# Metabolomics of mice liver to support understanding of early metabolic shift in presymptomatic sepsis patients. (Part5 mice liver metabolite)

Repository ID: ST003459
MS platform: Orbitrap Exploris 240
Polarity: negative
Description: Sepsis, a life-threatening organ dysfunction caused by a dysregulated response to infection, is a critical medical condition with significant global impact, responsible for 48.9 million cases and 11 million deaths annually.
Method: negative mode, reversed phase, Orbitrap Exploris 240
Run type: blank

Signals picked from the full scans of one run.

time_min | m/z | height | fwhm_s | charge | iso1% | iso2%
1.11 | 191.867 | 4.4e4 | 5 | - | - | -
1.11 | 216.870 | 4.1e4 | 8 | - | - | -
1.11 | 273.827 | 4.1e4 | 2 | - | - | -
1.11 | 218.868 | 3.7e4 | 6 | - | - | -
1.11 | 183.848 | 3.2e4 | 7 | - | - | -
1.11 | 370.869 | 3.1e4 | 3 | - | - | -
1.11 | 143.865 | 3.1e4 | 12 | - | - | -
1.11 | 167.841 | 2.9e4 | 2 | - | - | -
1.11 | 200.851 | 2.8e4 | 5 | - | - | -
1.11 | 185.845 | 2.8e4 | 3 | - | - | -
1.11 | 292.892 | 2.7e4 | 3 | - | - | -
1.11 | 217.902 | 2.6e4 | 5 | - | - | -
1.11 | 310.902 | 2.4e4 | 3 | - | - | -
1.11 | 148.910 | 2.4e4 | 5 | - | - | -
1.13 | 220.845 | 8.7e4 | 2 | - | - | -
1.13 | 228.960 | 8.7e4 | 5 | - | - | -
1.13 | 217.851 | 8.7e4 | 3 | - | - | -
1.13 | 102.933 | 8.6e4 | 5 | - | - | -
1.13 | 210.950 | 8.3e4 | 5 | - | - | -
1.13 | 174.829 | 8.2e4 | 3 | - | - | -
1.13 | 275.880 | 7.3e4 | 4 | - | - | -
1.13 | 222.842 | 6.3e4 | 2 | - | - | -
1.13 | 185.884 | 6.0e4 | 5 | - | - | -
1.13 | 261.814 | 5.9e4 | 5 | - | - | -
1.13 | 278.829 | 5.7e4 | 2 | - | - | -
1.13 | 242.852 | 4.6e4 | 3 | - | - | -
1.13 | 339.838 | 4.1e4 | 5 | - | - | -
1.13 | 277.877 | 2.8e4 | 5 | - | - | -
1.13 | 227.879 | 2.7e4 | 9 | - | - | -
1.13 | 230.874 | 2.6e4 | 4 | - | - | -
1.14 | 178.815 | 8.5e4 | 5 | - | - | -
1.14 | 176.817 | 4.6e4 | 5 | - | - | -
1.14 | 251.787 | 4.0e4 | 3 | - | - | -
1.14 | 247.885 | 3.8e4 | 4 | - | - | -
1.14 | 269.845 | 3.3e4 | 3 | - | - | -
1.14 | 180.813 | 3.1e4 | 5 | - | - | -
1.14 | 181.897 | 2.7e4 | 4 | - | - | -
1.14 | 114.949 | 2.3e4 | 8 | - | - | -
1.15 | 115.921 | 1.1e5 | 3 | - | - | -
1.15 | 99.926 | 1.1e5 | 3 | - | - | -
1.15 | 134.895 | 8.5e4 | 5 | - | - | -
1.15 | 130.936 | 7.2e4 | 3 | - | - | -
1.15 | 121.905 | 5.8e4 | 5 | - | - | -
1.15 | 98.939 | 5.2e4 | 4 | - | - | -
1.15 | 147.947 | 4.4e4 | 3 | - | - | -
1.15 | 136.892 | 3.5e4 | 2 | - | - | -
1.15 | 158.939 | 3.0e4 | 19 | - | - | -
1.15 | 83.931 | 2.8e4 | 6 | - | - | -
1.15 | 202.929 | 2.7e4 | 8 | - | - | -
1.15 | 174.926 | 2.5e4 | 8 | - | - | -
1.18 | 150.983 | 4.6e4 | 5 | - | - | -
1.18 | 246.965 | 4.1e4 | 5 | - | - | -
1.18 | 195.907 | 3.3e4 | 4 | - | - | -
1.19 | 122.894 | 8.6e4 | 4 | - | - | -
1.19 | 224.921 | 5.7e4 | 4 | - | - | -
1.19 | 244.884 | 4.4e4 | 3 | - | - | -
1.19 | 216.872 | 4.3e4 | 4 | - | - | -
1.19 | 232.859 | 4.0e4 | 4 | - | - | -
1.19 | 106.944 | 3.8e4 | 4 | - | - | -
1.19 | 214.893 | 3.5e4 | 6 | - | - | -
1.19 | 197.890 | 3.2e4 | 3 | - | - | -
1.19 | 215.926 | 3.1e4 | 5 | - | - | -
1.19 | 124.891 | 2.5e4 | 4 | - | - | -
1.19 | 159.887 | 2.5e4 | 4 | - | - | -
1.19 | 234.856 | 2.5e4 | 11 | - | - | -
1.20 | 102.934 | 7.5e4 | 6 | - | - | -
1.21 | 251.002 | 3.2e4 | 3 | - | - | -
1.23 | 231.879 | 1.2e5 | 4 | - | - | -
1.23 | 238.914 | 9.2e4 | 2 | - | - | -
1.23 | 205.932 | 8.9e4 | 3 | - | - | -
1.23 | 220.986 | 8.8e4 | 2 | - | - | -
1.23 | 241.908 | 8.5e4 | 4 | - | - | -
1.23 | 228.886 | 8.1e4 | 2 | - | - | -
1.23 | 194.990 | 7.2e4 | 4 | - | - | -
1.23 | 230.883 | 6.9e4 | 2 | - | - | -
1.23 | 238.997 | 6.4e4 | 2 | - | - | -
1.23 | 184.879 | 5.8e4 | 4 | - | - | -
1.23 | 219.990 | 4.8e4 | 3 | - | - | -
1.23 | 194.924 | 4.0e4 | 5 | - | - | -
1.23 | 175.983 | 3.8e4 | 3 | - | - | -
1.23 | 221.989 | 3.6e4 | 3 | - | - | -
1.23 | 117.000 | 3.1e4 | 3 | - | - | -
1.24 | 232.931 | 7.6e4 | 19 | - | - | -
1.24 | 151.914 | 5.0e4 | 5 | - | - | -
1.24 | 194.907 | 4.1e4 | 5 | - | - | -
1.24 | 251.938 | 4.1e4 | 5 | - | - | -
1.24 | 148.984 | 4.0e4 | 3 | - | - | -
1.24 | 133.903 | 3.6e4 | 5 | - | - | -
1.24 | 233.877 | 3.4e4 | 3 | - | - | -
1.24 | 143.932 | 3.1e4 | 5 | - | - | -
1.24 | 222.903 | 2.4e4 | 5 | - | - | -
1.25 | 223.849 | 3.7e4 | 5 | - | - | -
1.26 | 150.876 | 3.7e4 | 8 | - | - | -
1.28 | 240.872 | 4.8e4 | 9 | - | - | -
1.29 | 103.920 | 6.8e4 | 204 | - | - | -
1.30 | 293.885 | 1.1e5 | 8 | - | - | -
1.30 | 265.890 | 9.3e4 | 8 | - | - | -
1.30 | 210.879 | 7.9e4 | 7 | - | - | -
1.30 | 283.856 | 6.5e4 | 7 | - | - | -
1.30 | 295.882 | 3.5e4 | 7 | - | - | -
1.31 | 267.887 | 3.4e4 | 7 | - | - | -
1.31 | 285.853 | 3.3e4 | 9 | - | - | -
1.33 | 416.797 | 2.9e4 | 33 | - | - | -
1.33 | 305.870 | 2.9e4 | 13 | - | - | -
1.34 | 151.897 | 3.8e4 | 10 | - | - | -
1.34 | 114.918 | 2.4e4 | 13 | - | - | -
1.36 | 238.911 | 5.4e4 | 3 | - | - | -
1.37 | 225.934 | 1.0e5 | 3 | - | - | -
1.37 | 181.925 | 1.0e5 | 3 | - | - | -
1.37 | 235.962 | 6.3e4 | 3 | - | - | -
1.37 | 219.899 | 4.1e4 | 3 | - | - | -
1.37 | 293.921 | 3.1e4 | 3 | - | - | -
1.37 | 335.888 | 2.5e4 | 3 | - | - | -
1.39 | 344.866 | 9.8e4 | 9 | 1 | 16 | 40
1.39 | 172.868 | 9.4e4 | 5 | - | - | -
1.39 | 349.868 | 9.2e4 | 5 | - | - | -
1.39 | 98.907 | 7.4e4 | 5 | - | - | -
1.39 | 196.941 | 6.9e4 | 29 | - | - | -
1.39 | 339.838 | 6.3e4 | 4 | - | - | -
1.39 | 308.864 | 5.0e4 | 8 | - | - | -
1.39 | 92.920 | 5.0e4 | 5 | - | - | -
1.39 | 163.929 | 4.0e4 | 3 | - | - | -
1.39 | 138.860 | 3.9e4 | 5 | - | - | -
1.39 | 315.085 | 3.9e4 | 3 | - | - | -
1.39 | 209.927 | 3.5e4 | 5 | - | - | -
1.39 | 232.764 | 3.4e4 | 7 | - | - | -
1.39 | 207.918 | 3.2e4 | 6 | - | - | -
1.39 | 328.828 | 3.1e4 | 7 | - | - | -
1.39 | 229.937 | 3.1e4 | 8 | - | - | -
1.39 | 175.942 | 3.0e4 | 10 | - | - | -
1.39 | 143.952 | 2.6e4 | 9 | - | - | -
1.39 | 100.905 | 2.5e4 | 4 | - | - | -
1.39 | 302.874 | 2.5e4 | 7 | - | - | -
1.40 | 256.955 | 1.1e5 | 6 | - | - | -
1.40 | 128.878 | 1.1e5 | 4 | - | - | -
1.40 | 164.836 | 8.3e4 | 5 | - | - | -
1.40 | 187.861 | 8.1e4 | 5 | - | - | -
1.40 | 257.914 | 7.8e4 | 16 | - | - | -
1.40 | 138.907 | 7.4e4 | 3 | - | - | -
1.40 | 210.885 | 7.3e4 | 4 | - | - | -
1.40 | 183.848 | 6.8e4 | 4 | - | - | -
1.40 | 159.869 | 6.8e4 | 8 | - | - | -
1.40 | 334.838 | 6.0e4 | 10 | - | - | -
1.40 | 326.830 | 5.6e4 | 8 | - | - | -
1.40 | 189.858 | 5.5e4 | 4 | - | - | -
1.40 | 145.941 | 5.0e4 | 65 | - | - | -
1.40 | 212.882 | 4.9e4 | 5 | - | - | -
1.40 | 197.890 | 4.9e4 | 4 | - | - | -
1.40 | 238.858 | 4.7e4 | 4 | - | - | -
1.40 | 248.887 | 4.6e4 | 5 | - | - | -
1.40 | 178.880 | 4.6e4 | 8 | - | - | -
1.40 | 153.900 | 4.5e4 | 4 | - | - | -
1.40 | 210.950 | 4.2e4 | 5 | - | - | -
1.40 | 258.916 | 4.0e4 | 5 | - | - | -
1.40 | 152.978 | 3.6e4 | 15 | - | - | -
1.40 | 193.877 | 3.4e4 | 6 | - | - | -
1.40 | 228.960 | 3.3e4 | 7 | - | - | -
1.40 | 149.887 | 3.3e4 | 5 | - | - | -
1.40 | 360.082 | 3.1e4 | 3 | - | - | -
1.40 | 240.855 | 2.7e4 | 5 | - | - | -
1.40 | 214.879 | 2.4e4 | 5 | - | - | -
1.40 | 246.955 | 2.3e4 | 3 | - | - | -
1.41 | 185.845 | 3.6e4 | 5 | - | - | -
1.41 | 159.887 | 2.7e4 | 7 | - | - | -
1.41 | 188.908 | 2.3e4 | 5 | - | - | -
1.42 | 237.924 | 1.1e5 | 3 | - | - | -
1.42 | 254.976 | 7.3e4 | 3 | - | - | -
1.42 | 273.901 | 4.0e4 | 3 | - | - | -
1.42 | 183.905 | 3.7e4 | 4 | - | - | -
1.42 | 226.981 | 3.1e4 | 3 | - | - | -
1.42 | 253.843 | 3.1e4 | 3 | - | - | -
1.42 | 267.848 | 2.8e4 | 11 | - | - | -
1.43 | 343.995 | 7.9e4 | 13 | - | - | -
1.43 | 229.892 | 7.3e4 | 3 | - | - | -
1.43 | 255.935 | 4.7e4 | 3 | - | - | -
1.43 | 255.840 | 3.6e4 | 3 | - | - | -
1.43 | 185.884 | 3.3e4 | 12 | - | - | -
1.46 | 123.878 | 1.0e5 | 6 | - | - | -
1.49 | 195.811 | 7.7e4 | 7 | - | - | -
1.49 | 163.897 | 3.5e4 | 7 | - | - | -
1.53 | 119.908 | 1.1e5 | 6 | - | - | -
1.53 | 101.934 | 5.5e4 | 6 | - | - | -
1.53 | 115.921 | 4.7e4 | 11 | - | - | -
1.53 | 212.877 | 4.0e4 | 18 | - | - | -
1.54 | 275.919 | 1.2e5 | 188 | - | - | -
1.54 | 102.934 | 9.9e4 | 7 | - | - | -
1.54 | 220.909 | 9.2e4 | 172 | - | - | -
1.54 | 87.925 | 4.9e4 | 49 | - | - | -
1.54 | 173.876 | 4.3e4 | 126 | - | - | -
1.54 | 130.936 | 4.1e4 | 9 | - | - | -
1.54 | 93.909 | 3.8e4 | 12 | - | - | -
1.54 | 114.918 | 3.0e4 | 29 | - | - | -
1.55 | 315.864 | 1.1e5 | 11 | - | - | -
1.55 | 461.795 | 1.1e5 | 4 | 1 | 22 | 100
1.55 | 498.785 | 1.1e5 | 4 | 1 | 15 | 52
1.55 | 162.893 | 1.1e5 | 4 | - | - | -
1.55 | 158.908 | 9.2e4 | 14 | - | - | -
1.55 | 160.893 | 9.0e4 | 3 | - | - | -
1.55 | 159.894 | 8.4e4 | 3 | - | - | -
1.55 | 453.786 | 7.9e4 | 13 | 1 | 18 | -
1.55 | 125.899 | 7.8e4 | 34 | - | - | -
1.55 | 496.790 | 7.7e4 | 11 | - | - | -
1.55 | 136.902 | 7.5e4 | 19 | - | - | -
1.55 | 146.931 | 7.0e4 | 7 | - | - | -
1.55 | 240.872 | 6.8e4 | 157 | - | - | -
1.55 | 469.781 | 6.2e4 | 3 | - | - | -
1.55 | 190.888 | 5.6e4 | 3 | - | - | -
1.55 | 263.866 | 5.6e4 | 6 | - | - | -
1.55 | 205.936 | 5.6e4 | 48 | - | - | -
1.55 | 611.718 | 5.1e4 | 10 | - | - | -
1.55 | 117.936 | 5.1e4 | 48 | - | - | -
1.55 | 161.926 | 5.1e4 | 6 | - | - | -
1.55 | 156.895 | 4.6e4 | 3 | - | - | -
1.55 | 158.893 | 4.6e4 | 4 | - | - | -
1.55 | 654.720 | 4.5e4 | 7 | - | - | -
1.55 | 164.895 | 4.2e4 | 3 | - | - | -
1.55 | 512.794 | 4.2e4 | 4 | - | - | -
1.55 | 88.933 | 4.0e4 | 5 | - | - | -
1.55 | 161.894 | 4.0e4 | 3 | - | - | -
1.55 | 342.825 | 3.9e4 | 4 | - | - | -
1.55 | 96.970 | 3.6e4 | 17 | - | - | -
1.55 | 213.918 | 3.4e4 | 4 | - | - | -
1.55 | 98.907 | 3.2e4 | 10 | - | - | -
1.55 | 459.799 | 3.2e4 | 6 | 1 | 45 | -
1.55 | 191.936 | 2.9e4 | 4 | - | - | -
1.55 | 432.792 | 2.9e4 | 4 | - | - | -
1.55 | 313.869 | 2.8e4 | 4 | - | - | -
1.55 | 184.890 | 2.8e4 | 3 | - | - | -
1.55 | 350.858 | 2.6e4 | 12 | - | - | -
1.55 | 188.888 | 2.5e4 | 4 | - | - | -
1.55 | 502.780 | 2.4e4 | 4 | - | - | -
1.56 | 216.871 | 4.6e4 | 10 | - | - | -
1.56 | 455.758 | 3.6e4 | 44 | - | - | -
1.56 | 87.009 | 3.2e4 | 41 | - | - | -
1.58 | 150.876 | 5.5e4 | 50 | - | - | -
1.61 | 123.878 | 1.2e5 | 11 | - | - | -
1.61 | 119.907 | 1.1e5 | 3 | - | - | -
1.61 | 101.934 | 6.6e4 | 3 | - | - | -
1.61 | 163.897 | 4.9e4 | 4 | - | - | -
1.61 | 134.895 | 4.6e4 | 5 | - | - | -
1.61 | 121.905 | 4.2e4 | 2 | - | - | -
1.61 | 98.939 | 3.0e4 | 6 | - | - | -
1.63 | 159.869 | 5.3e4 | 9 | - | - | -
1.63 | 145.941 | 4.6e4 | 12 | - | - | -
1.64 | 136.863 | 1.0e5 | 9 | - | - | -
1.65 | 274.960 | 2.3e4 | 22 | - | - | -
1.69 | 102.934 | 7.4e4 | 23 | - | - | -
1.70 | 210.879 | 9.2e4 | 147 | - | - | -
1.70 | 119.908 | 7.3e4 | 5 | - | - | -
1.70 | 267.887 | 4.3e4 | 157 | - | - | -
1.70 | 115.921 | 3.6e4 | 4 | - | - | -
1.70 | 99.926 | 2.6e4 | 5 | - | - | -
1.89 | 159.869 | 4.4e4 | 15 | - | - | -
1.89 | 98.907 | 3.0e4 | 14 | - | - | -
1.91 | 167.928 | 2.9e4 | 34 | - | - | -
1.92 | 136.863 | 9.9e4 | 7 | - | - | -
1.92 | 221.947 | 6.8e4 | 34 | - | - | -
1.92 | 164.836 | 4.2e4 | 20 | - | - | -
1.92 | 177.957 | 3.5e4 | 25 | - | - | -
1.92 | 183.848 | 3.2e4 | 9 | - | - | -
1.93 | 211.918 | 5.3e4 | 33 | - | - | -
1.93 | 187.861 | 3.9e4 | 9 | - | - | -
1.97 | 216.870 | 5.2e4 | 51 | - | - | -
1.97 | 191.867 | 3.7e4 | 45 | - | - | -
1.97 | 184.856 | 3.0e4 | 28 | - | - | -
1.98 | 228.846 | 1.1e5 | 45 | - | - | -
1.98 | 203.844 | 5.2e4 | 33 | - | - | -
1.98 | 177.845 | 4.7e4 | 51 | - | - | -
1.98 | 159.855 | 2.4e4 | 15 | - | - | -
1.99 | 195.811 | 1.2e5 | 17 | - | - | -
1.99 | 101.934 | 1.1e5 | 3 | - | - | -
1.99 | 283.856 | 1.1e5 | 45 | - | - | -
1.99 | 134.895 | 1.1e5 | 3 | - | - | -
1.99 | 165.844 | 1.0e5 | 105 | - | - | -
1.99 | 115.921 | 9.2e4 | 3 | - | - | -
1.99 | 163.897 | 9.1e4 | 3 | - | - | -
1.99 | 99.926 | 8.7e4 | 3 | - | - | -
1.99 | 199.805 | 8.0e4 | 14 | - | - | -
1.99 | 121.904 | 7.9e4 | 4 | - | - | -
1.99 | 285.853 | 5.9e4 | 55 | - | - | -
1.99 | 142.914 | 5.4e4 | 4 | - | - | -
1.99 | 179.842 | 4.3e4 | 56 | - | - | -
1.99 | 200.851 | 3.8e4 | 9 | - | - | -
1.99 | 211.831 | 3.3e4 | 16 | - | - | -
1.99 | 186.903 | 2.9e4 | 4 | - | - | -
1.99 | 275.824 | 2.8e4 | 12 | - | - | -
2.02 | 255.822 | 7.6e4 | 26 | - | - | -
2.02 | 126.881 | 5.4e4 | 47 | - | - | -
2.02 | 259.816 | 2.7e4 | 46 | - | - | -
2.04 | 230.843 | 7.6e4 | 32 | - | - | -
2.04 | 218.867 | 3.8e4 | 90 | - | - | -
2.06 | 257.819 | 6.8e4 | 28 | - | - | -
2.08 | 133.907 | 9.8e4 | 6 | - | - | -
2.08 | 102.934 | 8.0e4 | 7 | - | - | -
2.08 | 232.859 | 4.2e4 | 23 | - | - | -
2.09 | 130.940 | 2.5e4 | 42 | - | - | -
2.11 | 115.921 | 1.1e5 | 3 | - | - | -
2.11 | 117.929 | 4.7e4 | 138 | - | - | -
2.11 | 147.947 | 4.6e4 | 7 | - | - | -
2.11 | 83.931 | 3.6e4 | 5 | - | - | -
2.11 | 171.947 | 3.0e4 | 3 | - | - | -
2.11 | 86.947 | 2.7e4 | 12 | - | - | -
2.12 | 133.907 | 1.0e5 | 4 | - | - | -
2.12 | 145.881 | 8.2e4 | 147 | - | - | -
2.12 | 218.868 | 2.7e4 | 5 | - | - | -
2.16 | 134.895 | 1.2e5 | 3 | - | - | -
2.16 | 99.926 | 9.2e4 | 6 | - | - | -
2.16 | 98.939 | 7.2e4 | 4 | - | - | -
2.16 | 136.892 | 4.1e4 | 6 | - | - | -
2.16 | 200.859 | 4.0e4 | 4 | - | - | -
2.21 | 102.934 | 8.6e4 | 8 | - | - | -
2.22 | 133.907 | 1.0e5 | 5 | - | - | -
2.24 | 169.907 | 8.4e4 | 196 | - | - | -
2.24 | 208.934 | 2.5e4 | 16 | - | - | -
2.27 | 216.871 | 4.3e4 | 21 | - | - | -
2.28 | 134.895 | 1.2e5 | 3 | - | - | -
2.28 | 99.926 | 1.1e5 | 3 | - | - | -
2.28 | 163.897 | 9.6e4 | 3 | - | - | -
2.28 | 121.904 | 8.5e4 | 5 | - | - | -
2.28 | 130.936 | 8.4e4 | 3 | - | - | -
2.28 | 98.939 | 6.2e4 | 4 | - | - | -
2.28 | 199.851 | 5.2e4 | 5 | - | - | -
2.28 | 147.947 | 4.4e4 | 5 | - | - | -
2.28 | 142.914 | 4.0e4 | 4 | - | - | -
2.28 | 127.942 | 3.8e4 | 5 | - | - | -
2.28 | 165.894 | 3.7e4 | 5 | - | - | -
2.28 | 174.926 | 3.4e4 | 9 | - | - | -
2.32 | 155.910 | 7.0e4 | 184 | - | - | -
2.39 | 349.868 | 4.5e4 | 27 | - | - | -
2.44 | 121.904 | 3.3e4 | 6 | - | - | -
2.44 | 158.939 | 3.2e4 | 8 | - | - | -
2.44 | 142.914 | 2.8e4 | 5 | - | - | -
2.48 | 208.935 | 2.6e4 | 34 | - | - | -
2.49 | 102.933 | 7.4e4 | 5 | - | - | -
2.53 | 115.921 | 1.1e5 | 3 | - | - | -
2.53 | 134.895 | 9.3e4 | 4 | - | - | -
2.53 | 163.897 | 9.1e4 | 3 | - | - | -
2.53 | 99.926 | 8.5e4 | 3 | - | - | -
2.53 | 121.904 | 7.4e4 | 5 | - | - | -
2.53 | 98.939 | 6.2e4 | 6 | - | - | -
2.53 | 147.947 | 5.3e4 | 3 | - | - | -
2.55 | 102.934 | 6.8e4 | 5 | - | - | -
2.55 | 216.870 | 4.5e4 | 41 | - | - | -
2.59 | 145.941 | 5.5e4 | 22 | - | - | -
2.60 | 143.884 | 1.2e5 | 156 | - | - | -
2.60 | 99.926 | 5.5e4 | 7 | - | - | -
2.62 | 295.882 | 5.3e4 | 155 | - | - | -
2.69 | 102.934 | 7.2e4 | 10 | - | - | -
2.74 | 332.796 | 2.8e4 | 98 | - | - | -
2.76 | 157.863 | 6.6e4 | 155 | - | - | -
2.76 | 257.857 | 3.9e4 | 145 | - | - | -
2.78 | 163.897 | 9.8e4 | 4 | - | - | -
2.78 | 99.926 | 9.2e4 | 5 | - | - | -
2.78 | 121.904 | 7.5e4 | 4 | - | - | -
2.78 | 130.936 | 7.2e4 | 5 | - | - | -
2.78 | 142.914 | 5.6e4 | 5 | - | - | -
2.78 | 199.851 | 4.4e4 | 5 | - | - | -
2.78 | 145.923 | 4.3e4 | 5 | - | - | -
2.82 | 102.934 | 7.4e4 | 4 | - | - | -
2.83 | 136.863 | 6.8e4 | 7 | - | - | -
2.83 | 159.869 | 3.7e4 | 10 | - | - | -
2.88 | 217.871 | 3.6e4 | 156 | - | - | -
2.90 | 133.907 | 1.2e5 | 17 | - | - | -
2.98 | 171.879 | 6.1e4 | 155 | - | - | -
3.02 | 102.934 | 6.8e4 | 4 | - | - | -
3.03 | 128.871 | 3.4e4 | 147 | - | - | -
3.07 | 208.934 | 2.7e4 | 11 | - | - | -
3.08 | 218.868 | 3.0e4 | 14 | - | - | -
3.09 | 119.907 | 1.0e5 | 7 | - | - | -
3.11 | 101.934 | 6.3e4 | 4 | - | - | -
3.11 | 115.921 | 5.5e4 | 4 | - | - | -
3.11 | 163.897 | 4.4e4 | 5 | - | - | -
3.11 | 98.939 | 2.6e4 | 11 | - | - | -
3.12 | 102.934 | 7.6e4 | 3 | - | - | -
3.19 | 145.941 | 4.9e4 | 25 | - | - | -
3.19 | 208.934 | 2.6e4 | 26 | - | - | -
3.26 | 218.867 | 3.0e4 | 18 | - | - | -
3.27 | 102.934 | 8.0e4 | 9 | - | - | -
3.29 | 126.874 | 5.4e4 | 128 | - | - | -
3.29 | 255.861 | 3.5e4 | 34 | - | - | -
3.34 | 143.910 | 2.8e4 | 34 | - | - | -
3.36 | 102.934 | 6.9e4 | 7 | - | - | -
3.43 | 216.871 | 4.3e4 | 32 | - | - | -
3.45 | 101.934 | 1.1e5 | 3 | - | - | -
3.45 | 99.926 | 8.5e4 | 3 | - | - | -
3.45 | 115.921 | 8.2e4 | 3 | - | - | -
3.45 | 134.895 | 8.1e4 | 4 | - | - | -
3.45 | 163.897 | 7.7e4 | 3 | - | - | -
3.45 | 121.904 | 5.7e4 | 4 | - | - | -
3.45 | 142.914 | 3.9e4 | 7 | - | - | -
3.45 | 98.939 | 3.7e4 | 3 | - | - | -
3.45 | 261.851 | 3.6e4 | 25 | - | - | -
3.45 | 147.947 | 3.6e4 | 7 | - | - | -
3.45 | 174.926 | 3.4e4 | 4 | - | - | -
3.45 | 83.931 | 3.0e4 | 3 | - | - | -
3.45 | 218.868 | 2.9e4 | 29 | - | - | -
3.45 | 199.851 | 2.7e4 | 5 | - | - | -
3.45 | 200.859 | 2.7e4 | 6 | - | - | -
3.53 | 102.934 | 7.8e4 | 12 | - | - | -
3.55 | 159.869 | 3.5e4 | 14 | - | - | -
